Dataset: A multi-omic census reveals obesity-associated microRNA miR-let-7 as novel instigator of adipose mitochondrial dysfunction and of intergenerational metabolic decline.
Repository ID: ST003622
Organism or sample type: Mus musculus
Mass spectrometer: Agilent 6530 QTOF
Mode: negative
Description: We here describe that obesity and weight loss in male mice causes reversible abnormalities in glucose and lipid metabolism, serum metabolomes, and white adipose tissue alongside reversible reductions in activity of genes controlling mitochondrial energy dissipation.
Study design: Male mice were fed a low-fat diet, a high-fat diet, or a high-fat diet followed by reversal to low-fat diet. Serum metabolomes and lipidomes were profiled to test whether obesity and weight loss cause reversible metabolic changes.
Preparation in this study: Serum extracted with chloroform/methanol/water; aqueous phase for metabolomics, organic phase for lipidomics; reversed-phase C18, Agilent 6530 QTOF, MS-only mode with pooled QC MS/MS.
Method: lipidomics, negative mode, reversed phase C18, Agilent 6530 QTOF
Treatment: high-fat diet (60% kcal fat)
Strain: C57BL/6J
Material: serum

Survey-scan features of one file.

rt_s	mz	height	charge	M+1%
603	1020.885	1.9e3	1	67
603	311.173	1.7e3	-	-
603	684.984	1.5e3	-	-
603	240.980	1.4e3	-	-
604	288.016	1.8e3	-	-
604	777.009	1.6e3	-	-
604	142.121	1.2e3	-	-
604	341.114	2.2e3	-	-
605	581.030	1.3e3	-	-
605	297.247	1.1e3	-	-
605	297.085	1.8e3	-	-
605	396.989	1.3e3	-	-
605	511.023	1.1e3	-	-
605	464.138	1.1e3	-	-
606	504.135	1.2e3	-	-
606	1046.910	1.2e3	1	91
606	383.177	1.8e3	-	-
606	423.133	1.3e3	-	-
606	635.024	1.1e3	-	-
607	174.005	1.8e3	-	-
607	179.060	1.6e3	-	-
607	307.027	1.5e3	-	-
607	403.121	1.3e3	-	-
607	469.207	1.2e3	-	-
608	101.002	2.1e3	-	-
608	307.031	1.7e3	-	-
608	356.969	1.4e3	-	-
608	441.005	1.8e3	-	-
608	337.233	1.4e3	-	-
608	284.993	1.2e3	-	-
609	487.308	1.2e3	-	-
609	1046.922	1.1e3	-	-
609	203.031	1.6e3	-	-
609	499.035	1.5e3	-	-
609	311.169	1.4e3	-	-
609	102.935	1.2e3	-	-
610	217.126	2.4e3	-	-
610	288.014	1.8e3	-	-
610	520.971	1.7e3	-	-
610	581.030	1.3e3	-	-
610	379.092	1.2e3	-	-
611	602.977	1.8e3	-	-
611	396.987	1.3e3	-	-
611	745.002	1.3e3	-	-
612	146.975	1.1e3	-	-
612	226.000	1.1e3	-	-
612	352.216	1.1e3	-	-
612	772.998	1.1e3	-	-
613	155.004	2.6e3	-	-
613	240.101	1.5e3	-	-
613	297.084	1.4e3	-	-
613	182.995	1.3e3	-	-
613	422.134	3.3e3	-	-
613	794.760	1.7e3	1	59
614	282.979	1.3e3	-	-
615	155.008	2.7e3	-	-
615	520.909	1.8e3	-	-
615	656.892	1.2e3	-	-
615	792.860	1.1e3	-	-
616	113.074	2.7e3	-	-
616	233.033	1.5e3	-	-
616	415.308	1.4e3	-	-
616	303.003	1.2e3	-	-
616	401.137	1.2e3	-	-
616	560.993	1.1e3	-	-
616	192.962	1.2e3	-	-
616	581.022	1.1e3	-	-
616	859.009	1.1e3	-	-
617	301.013	1.5e3	-	-
617	487.311	1.1e3	-	-
617	297.087	1.8e3	-	-
617	687.006	1.4e3	-	-
617	239.003	1.3e3	-	-
617	367.004	1.3e3	-	-
617	776.615	1.1e3	-	-
618	892.831	1.4e3	-	-
618	489.285	1.3e3	-	-
618	202.034	1.2e3	-	-
618	241.095	1.1e3	-	-
619	1037.004	1.2e3	-	-
619	472.009	1.2e3	-	-
619	389.030	1.6e3	-	-
620	321.005	2.7e3	-	-
620	155.031	2.0e3	-	-
620	203.033	1.5e3	-	-
620	128.036	1.1e3	-	-
621	499.038	1.6e3	-	-
621	195.086	1.3e3	-	-
621	704.009	1.1e3	-	-
621	253.034	1.8e3	-	-
621	364.980	1.7e3	-	-
621	396.991	1.1e3	-	-
622	300.013	3.4e3	-	-
622	724.998	1.5e3	-	-
622	311.170	1.2e3	-	-
622	467.308	1.2e3	-	-
622	813.012	1.1e3	-	-
622	335.037	2.6e3	-	-
622	792.860	1.1e3	-	-
622	363.250	1.1e3	-	-
623	447.031	2.2e3	-	-
623	983.013	1.4e3	-	-
623	241.218	1.1e3	-	-
623	581.025	1.3e3	-	-
623	806.995	1.3e3	-	-
624	248.965	2.7e3	-	-
624	367.000	1.2e3	-	-
624	529.009	1.1e3	-	-
624	605.006	1.6e3	-	-
624	421.161	1.5e3	-	-
624	560.995	1.4e3	-	-
624	151.002	1.3e3	-	-
624	234.980	1.1e3	-	-
625	383.017	1.2e3	-	-
625	308.000	1.1e3	-	-
625	695.008	2.1e3	-	-
625	423.137	1.4e3	-	-
625	806.991	1.3e3	-	-
625	469.204	1.2e3	-	-
626	1048.922	2.1e3	1	81
626	274.964	1.3e3	-	-
626	311.169	1.2e3	-	-
626	379.088	1.2e3	-	-
626	225.024	1.7e3	-	-
627	197.968	1.7e3	-	-
627	301.011	1.3e3	-	-
627	382.135	1.2e3	-	-
627	745.009	1.2e3	-	-
627	949.005	1.1e3	-	-
628	465.016	1.2e3	-	-
628	906.856	1.2e3	1	72
628	757.031	1.1e3	-	-
628	358.998	2.0e3	-	-
629	687.005	1.3e3	-	-
629	142.119	1.3e3	-	-
630	447.028	2.2e3	-	-
630	240.982	1.7e3	-	-
630	423.135	1.3e3	-	-
630	390.006	1.5e3	-	-
631	379.091	1.2e3	-	-
632	146.975	1.2e3	-	-
632	101.001	2.0e3	-	-
632	389.030	1.7e3	-	-
632	955.024	1.5e3	-	-
633	203.031	1.9e3	-	-
633	240.101	1.6e3	-	-
633	181.074	1.3e3	-	-
633	241.219	1.1e3	-	-
633	291.202	2.3e3	-	-
633	219.008	1.6e3	-	-
633	958.972	1.5e3	-	-
633	325.189	1.2e3	-	-
633	635.029	1.1e3	-	-
634	155.004	2.8e3	-	-
634	775.613	3.4e3	-	-
635	179.060	1.8e3	-	-
635	299.146	1.4e3	-	-
635	471.031	1.3e3	-	-
636	181.071	1.2e3	-	-
636	253.034	2.0e3	-	-
636	471.033	1.3e3	-	-
637	297.087	1.5e3	-	-
637	217.125	2.5e3	-	-
637	367.001	1.4e3	-	-
638	822.790	1.3e3	1	60
638	271.089	1.2e3	-	-
638	643.220	1.1e3	-	-
638	155.003	3.2e3	-	-
638	724.998	1.4e3	-	-
639	776.616	2.2e3	1	51
639	341.113	2.1e3	-	-
639	233.034	1.3e3	-	-
639	381.228	1.1e3	-	-
639	663.021	1.1e3	-	-
639	288.018	2.1e3	-	-
639	920.870	1.9e3	1	65
639	202.034	1.4e3	-	-
639	219.010	1.2e3	-	-
640	478.991	1.7e3	-	-
640	240.099	1.6e3	-	-
640	745.006	1.5e3	-	-
640	581.032	1.5e3	-	-
641	383.175	1.7e3	-	-
641	282.978	1.5e3	-	-
641	946.888	1.1e3	-	-
641	160.061	1.3e3	-	-
642	113.074	2.7e3	-	-
642	485.010	2.6e3	-	-
642	358.999	2.2e3	-	-
642	307.030	2.0e3	-	-
642	155.030	1.8e3	-	-
642	421.162	1.7e3	-	-
642	151.002	1.4e3	-	-
642	352.217	1.3e3	-	-
642	814.989	1.2e3	-	-
643	182.992	1.4e3	-	-
643	181.072	1.2e3	-	-
643	447.029	2.5e3	-	-
643	464.139	1.2e3	-	-
644	203.030	1.5e3	-	-
644	337.231	1.4e3	-	-
644	553.027	1.2e3	-	-
644	663.026	1.2e3	-	-
645	225.025	1.9e3	-	-
645	724.992	1.3e3	-	-
645	142.120	1.3e3	-	-
645	915.010	1.1e3	-	-
645	732.996	1.1e3	-	-
645	813.004	1.1e3	-	-
645	98.943	1.6e3	-	-
645	375.180	1.4e3	-	-
645	274.967	1.3e3	-	-
645	363.253	1.1e3	-	-
646	367.006	1.3e3	-	-
646	219.010	1.3e3	-	-
647	422.998	1.2e3	-	-
647	160.062	1.2e3	-	-
647	397.229	1.1e3	-	-
648	240.102	1.5e3	-	-
648	102.935	1.2e3	-	-
648	269.248	1.1e3	-	-
648	554.011	1.1e3	-	-
648	417.039	2.2e3	-	-
648	169.063	1.2e3	-	-
648	303.000	1.2e3	-	-
648	948.997	1.1e3	-	-
649	827.003	1.2e3	-	-
649	389.033	1.8e3	-	-
649	307.028	1.8e3	-	-
649	311.171	1.5e3	-	-
649	966.851	1.4e3	1	67
649	381.170	1.2e3	-	-
649	146.978	1.2e3	-	-
650	288.018	2.1e3	-	-
650	642.997	1.8e3	-	-
650	423.139	1.2e3	-	-
651	221.002	1.8e3	-	-
651	629.021	1.2e3	-	-
651	308.005	1.1e3	-	-
651	192.965	1.1e3	-	-
651	155.003	2.9e3	-	-
651	307.033	1.7e3	-	-
651	469.206	1.5e3	-	-
651	483.142	1.1e3	-	-
652	529.025	1.5e3	-	-
652	340.128	1.3e3	-	-
652	934.879	1.1e3	1	65
652	219.009	1.3e3	-	-
652	225.999	1.3e3	-	-
652	465.022	1.2e3	-	-
652	146.973	1.2e3	-	-
652	271.089	1.1e3	-	-
653	467.306	1.4e3	-	-
653	611.015	1.3e3	-	-
653	142.119	1.3e3	-	-
653	240.099	1.3e3	-	-
653	274.963	1.2e3	-	-
654	489.287	1.4e3	-	-
654	471.026	1.3e3	-	-
654	401.137	1.3e3	-	-
654	155.008	3.0e3	-	-
654	643.220	1.1e3	-	-
655	240.102	1.7e3	-	-
655	471.032	1.5e3	-	-
655	466.311	2.0e3	-	-
655	203.032	1.6e3	-	-
655	961.018	1.2e3	-	-
655	611.007	1.1e3	-	-
656	225.020	1.8e3	-	-
656	423.134	1.4e3	-	-
656	487.311	1.3e3	-	-
656	464.141	1.3e3	-	-
656	182.995	1.2e3	-	-
656	195.086	1.1e3	-	-
656	239.001	1.5e3	-	-
656	463.185	1.1e3	-	-
657	299.147	1.5e3	-	-
657	848.985	1.3e3	-	-
657	308.000	1.3e3	-	-
657	288.016	2.0e3	-	-
658	311.173	1.9e3	-	-
658	225.999	1.2e3	-	-
658	745.012	1.2e3	-	-
659	101.001	2.2e3	-	-
659	687.004	1.4e3	-	-
659	225.025	2.3e3	-	-
659	389.034	1.9e3	-	-
660	130.947	1.3e3	-	-
660	704.002	1.1e3	-	-
660	181.073	1.4e3	-	-
660	182.992	1.2e3	-	-
660	611.009	1.2e3	-	-
661	179.058	1.6e3	-	-
661	202.036	1.4e3	-	-
661	375.184	1.3e3	-	-
661	195.084	1.2e3	-	-
661	233.030	1.2e3	-	-
661	948.995	1.2e3	-	-
661	663.015	1.1e3	-	-
661	203.106	1.2e3	-	-
661	732.996	1.1e3	-	-
662	367.004	1.5e3	-	-
662	948.899	1.4e3	-	-
662	303.003	1.4e3	-	-
662	403.121	1.3e3	-	-
663	113.073	2.4e3	-	-
663	159.080	2.3e3	-	-
663	101.000	1.9e3	-	-
663	308.004	1.2e3	-	-
663	990.906	1.1e3	-	-
663	203.028	1.6e3	-	-
663	463.183	1.1e3	-	-
664	307.030	1.9e3	-	-
664	274.967	1.2e3	-	-
664	635.028	1.4e3	-	-
665	390.005	1.7e3	-	-
665	859.011	1.3e3	-	-
665	465.013	1.2e3	-	-
666	551.225	1.1e3	-	-
666	447.027	2.3e3	-	-
666	474.405	1.4e3	-	-
666	766.983	1.4e3	-	-
666	745.008	1.1e3	-	-
666	169.064	1.1e3	-	-
666	271.086	1.1e3	-	-
667	389.031	1.9e3	-	-
667	138.023	1.5e3	-	-
668	282.254	2.5e3	-	-
668	217.125	2.4e3	-	-
668	240.100	1.9e3	-	-
668	340.126	1.7e3	-	-
668	423.140	1.6e3	-	-
669	353.206	2.5e3	-	-
669	240.982	2.0e3	-	-
669	375.182	1.7e3	-	-
669	469.204	1.6e3	-	-
669	419.240	1.4e3	-	-
669	441.253	1.2e3	-	-
669	848.990	1.2e3	-	-
669	382.136	1.1e3	-	-
669	121.033	2.7e3	-	-
669	203.033	2.2e3	-	-
669	269.247	1.8e3	-	-
669	181.073	1.8e3	-	-
669	284.270	1.6e3	-	-
669	171.138	1.3e3	-	-
669	441.257	1.2e3	-	-
669	174.007	1.1e3	-	-
670	227.203	2.1e3	-	-
670	363.253	1.9e3	-	-
670	179.060	1.9e3	-	-
670	352.217	1.7e3	-	-
670	347.148	1.2e3	-	-
670	387.210	2.5e3	-	-
670	307.030	2.3e3	-	-
670	378.101	1.5e3	-	-
670	365.268	1.4e3	-	-
670	581.030	1.3e3	-	-
670	359.187	1.2e3	-	-
670	381.373	1.1e3	-	-
670	363.142	1.1e3	-	-
671	376.104	2.8e3	-	-
671	241.219	1.9e3	-	-
671	469.209	1.8e3	-	-
671	297.086	1.8e3	-	-
671	139.009	1.4e3	-	-
671	396.989	1.4e3	-	-
671	997.001	1.2e3	-	-
671	102.937	1.2e3	-	-
671	261.138	1.2e3	-	-
671	581.394	1.3e3	-	-
671	377.094	1.3e3	-	-
671	292.204	1.2e3	-	-
671	306.220	1.2e3	-	-
671	254.224	1.1e3	-	-
672	155.004	3.0e3	-	-
672	325.186	2.6e3	-	-
672	367.359	1.9e3	-	-
672	367.011	1.2e3	-	-
672	160.064	1.2e3	-	-
672	279.235	3.5e3	1	23
672	309.177	3.3e3	-	-
672	337.233	2.7e3	-	-
672	948.997	1.3e3	-	-
672	745.017	1.3e3	-	-
672	212.102	1.2e3	-	-
672	793.005	1.2e3	-	-
672	379.091	1.1e3	-	-
672	130.950	1.1e3	-	-
673	100.999	1.8e3	-	-
673	441.258	1.6e3	-	-
673	294.183	1.5e3	-	-
673	528.983	1.4e3	-	-
673	489.286	1.3e3	-	-
673	663.031	1.2e3	-	-
673	335.222	1.1e3	-	-
673	219.008	1.7e3	-	-
673	839.024	1.2e3	-	-
673	769.000	1.1e3	-	-
673	385.002	1.1e3	-	-
